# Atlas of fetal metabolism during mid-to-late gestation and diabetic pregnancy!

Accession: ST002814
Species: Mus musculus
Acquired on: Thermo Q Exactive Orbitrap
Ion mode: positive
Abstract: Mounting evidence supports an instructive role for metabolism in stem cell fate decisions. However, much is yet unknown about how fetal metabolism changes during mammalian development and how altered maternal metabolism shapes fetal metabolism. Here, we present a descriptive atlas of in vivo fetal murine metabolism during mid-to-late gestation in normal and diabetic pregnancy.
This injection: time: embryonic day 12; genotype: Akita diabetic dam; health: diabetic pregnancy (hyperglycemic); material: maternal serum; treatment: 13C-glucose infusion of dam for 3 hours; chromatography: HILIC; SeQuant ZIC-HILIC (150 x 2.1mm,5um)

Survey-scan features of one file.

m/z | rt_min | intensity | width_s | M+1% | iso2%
132.105 | 7.03 | 1.1e5 | 24 | - | -
390.103 | 7.03 | 1.1e5 | 22 | - | -
156.062 | 7.03 | 9.2e4 | 18 | - | -
246.085 | 7.03 | 8.4e4 | 22 | - | -
500.216 | 7.03 | 8.4e4 | 15 | - | -
156.066 | 7.03 | 8.4e4 | 18 | - | -
389.154 | 7.03 | 7.9e4 | 40 | - | -
168.096 | 7.03 | 7.4e4 | 36 | - | -
388.151 | 7.03 | 6.9e4 | 55 | - | -
304.149 | 7.03 | 6.8e4 | 27 | - | -
387.127 | 7.03 | 6.6e4 | 18 | - | -
106.086 | 7.03 | 6.6e4 | 18 | - | -
222.036 | 7.03 | 6.1e4 | 37 | - | -
388.131 | 7.03 | 5.8e4 | 15 | - | -
400.130 | 7.03 | 5.6e4 | 12 | - | -
396.124 | 7.03 | 5.5e4 | 21 | - | -
203.042 | 7.03 | 4.4e4 | 18 | - | -
257.148 | 7.03 | 3.7e4 | 65 | - | -
389.134 | 7.08 | 3.4e5 | 21 | 33 | 24
208.069 | 7.08 | 2.8e5 | 27 | - | -
392.164 | 7.08 | 1.9e5 | 40 | - | -
386.144 | 7.08 | 1.9e5 | 40 | - | -
384.117 | 7.08 | 1.8e5 | 21 | - | -
225.046 | 7.08 | 1.8e5 | 30 | - | -
394.110 | 7.08 | 1.5e5 | 25 | - | -
220.029 | 7.08 | 1.3e5 | 33 | - | -
343.152 | 7.08 | 1.2e5 | 18 | - | -
114.055 | 7.08 | 9.4e4 | 18 | - | -
387.147 | 7.08 | 9.1e4 | 42 | - | -
221.032 | 7.08 | 9.0e4 | 33 | - | -
156.087 | 7.08 | 8.6e4 | 21 | - | -
261.119 | 7.08 | 7.1e4 | 12 | - | -
395.154 | 7.08 | 7.0e4 | 18 | - | -
233.112 | 7.08 | 6.8e4 | 22 | - | -
247.088 | 7.08 | 6.6e4 | 12 | - | -
970.807 | 7.08 | 5.4e4 | 18 | - | -
392.144 | 7.08 | 5.2e4 | 15 | - | -
132.025 | 7.13 | 2.7e5 | 15 | - | -
132.055 | 7.13 | 1.6e5 | 12 | - | -
86.060 | 7.13 | 1.6e5 | 24 | - | -
287.088 | 7.13 | 1.5e5 | 18 | - | -
133.062 | 7.13 | 1.3e5 | 12 | - | -
472.132 | 7.13 | 9.5e4 | 12 | - | -
163.079 | 7.13 | 5.1e4 | 39 | - | -
279.147 | 7.18 | 2.1e5 | 15 | - | -
90.032 | 7.18 | 1.9e5 | 18 | - | -
458.165 | 7.18 | 1.6e5 | 18 | - | -
461.175 | 7.18 | 1.3e5 | 18 | - | -
459.168 | 7.18 | 1.0e5 | 15 | - | -
283.040 | 7.18 | 9.3e4 | 15 | - | -
87.079 | 7.18 | 8.0e4 | 25 | - | -
203.083 | 7.18 | 5.4e4 | 33 | - | -
258.101 | 7.18 | 5.0e4 | 18 | - | -
114.066 | 7.23 | 3.4e5 | 30 | - | -
84.044 | 7.23 | 2.4e5 | 15 | - | -
263.145 | 7.23 | 2.4e5 | 18 | - | -
464.185 | 7.23 | 1.7e5 | 21 | - | -
460.172 | 7.23 | 9.1e4 | 15 | - | -
72.056 | 7.23 | 8.6e4 | 18 | - | -
467.195 | 7.23 | 8.2e4 | 12 | - | -
164.091 | 7.23 | 7.4e4 | 34 | - | -
91.052 | 7.23 | 6.7e4 | 15 | - | -
340.082 | 7.23 | 6.0e4 | 18 | - | -
590.111 | 7.28 | 3.0e5 | 18 | 31 | -
314.145 | 7.28 | 2.2e5 | 24 | - | -
715.125 | 7.28 | 2.0e5 | 15 | - | -
90.077 | 7.28 | 1.9e5 | 21 | - | -
126.059 | 7.28 | 1.8e5 | 24 | - | -
126.037 | 7.28 | 1.7e5 | 21 | - | -
90.045 | 7.28 | 1.7e5 | 27 | - | -
263.122 | 7.28 | 1.5e5 | 25 | - | -
126.004 | 7.28 | 1.2e5 | 15 | - | -
90.053 | 7.28 | 1.1e5 | 18 | - | -
126.017 | 7.28 | 1.1e5 | 18 | - | -
648.058 | 7.28 | 1.0e5 | 21 | - | -
468.106 | 7.28 | 1.0e5 | 15 | - | -
167.048 | 7.28 | 9.2e4 | 18 | - | -
714.324 | 7.28 | 6.3e4 | 34 | - | -
134.062 | 7.33 | 1.9e5 | 9 | - | -
130.054 | 7.33 | 1.5e5 | 33 | - | -
518.090 | 7.33 | 1.4e5 | 18 | - | -
130.031 | 7.33 | 1.3e5 | 21 | - | -
127.021 | 7.33 | 1.2e5 | 15 | - | -
751.090 | 7.33 | 1.1e5 | 18 | - | -
628.074 | 7.33 | 1.0e5 | 15 | - | -
393.076 | 7.33 | 1.0e5 | 18 | - | -
503.059 | 7.33 | 8.7e4 | 18 | - | -
343.163 | 7.33 | 8.6e4 | 36 | - | -
125.071 | 7.33 | 4.7e4 | 18 | - | -
773.074 | 7.38 | 3.4e5 | 24 | 21 | 31
147.061 | 7.38 | 2.4e5 | 24 | - | -
189.123 | 7.38 | 1.6e5 | 24 | - | -
126.006 | 7.38 | 1.5e5 | 24 | - | -
85.048 | 7.38 | 1.3e5 | 27 | - | -
150.106 | 7.38 | 1.2e5 | 24 | - | -
273.017 | 7.38 | 9.1e4 | 28 | - | -
217.128 | 7.38 | 8.5e4 | 21 | - | -
681.902 | 7.38 | 6.0e4 | 27 | - | -
86.051 | 7.43 | 1.3e5 | 21 | - | -
130.059 | 7.43 | 9.9e4 | 18 | - | -
